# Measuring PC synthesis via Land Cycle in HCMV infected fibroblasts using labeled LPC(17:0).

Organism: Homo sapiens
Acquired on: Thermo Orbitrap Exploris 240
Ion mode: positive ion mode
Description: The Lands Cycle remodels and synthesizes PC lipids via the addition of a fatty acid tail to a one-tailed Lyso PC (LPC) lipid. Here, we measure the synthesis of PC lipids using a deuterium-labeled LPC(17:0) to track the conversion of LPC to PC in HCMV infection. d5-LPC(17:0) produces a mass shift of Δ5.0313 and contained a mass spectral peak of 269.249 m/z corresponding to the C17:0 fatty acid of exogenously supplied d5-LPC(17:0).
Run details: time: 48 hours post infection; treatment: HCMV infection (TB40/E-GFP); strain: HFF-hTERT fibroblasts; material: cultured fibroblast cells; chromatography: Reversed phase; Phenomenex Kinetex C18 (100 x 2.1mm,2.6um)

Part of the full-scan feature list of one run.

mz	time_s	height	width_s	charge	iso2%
690.5000	976	2.9e4	4	-	-
395.1826	976	2.8e4	28	-	-
485.3877	977	3.8e4	26	-	-
641.5467	977	3.0e4	16	-	-
574.4105	977	2.8e4	9	-	-
438.3788	977	2.8e4	30	-	-
279.2487	977	2.6e4	8	-	-
555.3511	977	2.4e4	13	-	-
752.4010	977	3.3e4	71	-	-
439.1260	977	2.8e4	6	-	-
671.1277	977	2.5e4	4	-	-
430.9138	978	4.5e4	38	-	-
240.2321	978	3.4e4	3	-	-
485.1586	978	3.0e4	4	-	-
804.5050	980	3.1e4	36	-	-
327.0781	980	2.8e4	13	-	-
286.3013	980	4.6e4	23	-	-
647.4584	980	3.1e4	21	-	-
660.5927	981	2.8e4	9	-	-
763.7290	982	3.8e4	22	-	-
372.3473	982	3.8e4	25	-	-
768.4145	982	3.3e4	8	-	-
954.8483	982	3.3e4	72	-	-
559.4244	982	3.1e4	4	-	-
556.4418	982	3.1e4	35	-	-
722.5284	982	2.9e4	9	-	-
621.4968	982	2.9e4	6	-	-
596.3946	982	2.7e4	5	-	-
276.1957	982	2.7e4	19	-	-
748.5413	982	2.7e4	25	-	-
511.3975	982	4.9e4	16	-	-
603.1400	982	3.8e4	20	-	-
236.1726	982	3.2e4	6	-	-
464.3006	982	3.0e4	11	-	-
379.1307	982	2.9e4	8	-	-
261.1485	982	2.6e4	10	-	-
661.6165	982	2.6e4	3	-	-
940.8321	982	2.5e4	13	-	-
796.7385	982	2.4e4	8	-	-
968.8628	983	4.2e4	40	-	-
509.4563	983	3.3e4	45	-	-
321.2634	983	3.0e4	20	-	-
429.2403	983	2.9e4	16	-	-
909.2579	983	2.7e4	5	-	-
942.8477	983	5.6e4	11	-	-
918.8480	983	3.6e4	30	-	-
352.3058	983	3.0e4	30	-	-
838.7866	983	2.9e4	7	-	-
947.8827	984	3.3e4	12	-	-
540.4469	985	3.3e4	13	-	-
378.2181	985	2.9e4	11	-	-
517.1421	985	2.8e4	9	-	-
467.3579	985	3.0e4	4	-	-
435.2140	985	2.7e4	11	-	-
920.8631	985	2.7e4	4	-	-
419.1409	986	3.4e4	3	-	-
450.2852	986	3.0e4	50	-	-
441.3614	986	2.5e4	21	-	-
532.4651	987	3.1e4	9	-	-
744.4473	987	2.9e4	30	-	-
614.1802	987	2.8e4	25	-	-
731.6164	987	2.7e4	5	-	-
383.1731	987	2.6e4	5	-	-
701.2536	987	4.2e4	94	-	-
449.2728	987	3.5e4	48	-	-
673.6078	987	3.2e4	21	-	-
544.4571	987	2.7e4	4	-	-
577.2000	988	2.5e4	8	-	-
506.4421	988	2.5e4	5	-	-
665.5694	989	4.9e4	91	-	-
690.4992	989	2.6e4	6	-	-
507.3511	989	2.5e4	9	-	-
773.2748	989	2.8e4	27	-	-
647.2981	989	2.7e4	5	-	-
425.2205	989	2.5e4	11	-	-
534.3424	990	3.2e4	3	-	-
459.1336	990	2.7e4	5	-	-
659.4471	990	2.6e4	3	-	-
485.1587	991	3.0e4	13	-	-
359.0285	991	2.9e4	11	-	-
281.0510	991	2.5e4	8	-	-
217.1071	991	2.5e4	9	-	-
465.3767	992	3.7e4	26	-	-
661.6171	992	3.3e4	13	-	-
726.4364	992	2.9e4	12	-	-
853.7265	992	2.7e4	4	-	-
543.2715	992	2.6e4	10	-	-
575.3196	992	2.5e4	6	-	-
752.4008	992	2.4e4	7	-	-
536.3371	992	5.1e4	3	-	-
904.7449	992	4.9e4	49	-	-
804.5050	992	4.6e4	7	-	-
585.4833	992	4.5e4	35	-	-
331.2483	992	3.3e4	12	-	-
464.3006	992	3.2e4	6	-	-
522.3694	992	3.2e4	11	-	-
243.1955	992	2.9e4	7	-	-
684.5906	992	2.5e4	13	-	-
533.3663	992	2.5e4	6	-	-
439.1884	992	2.5e4	37	-	-
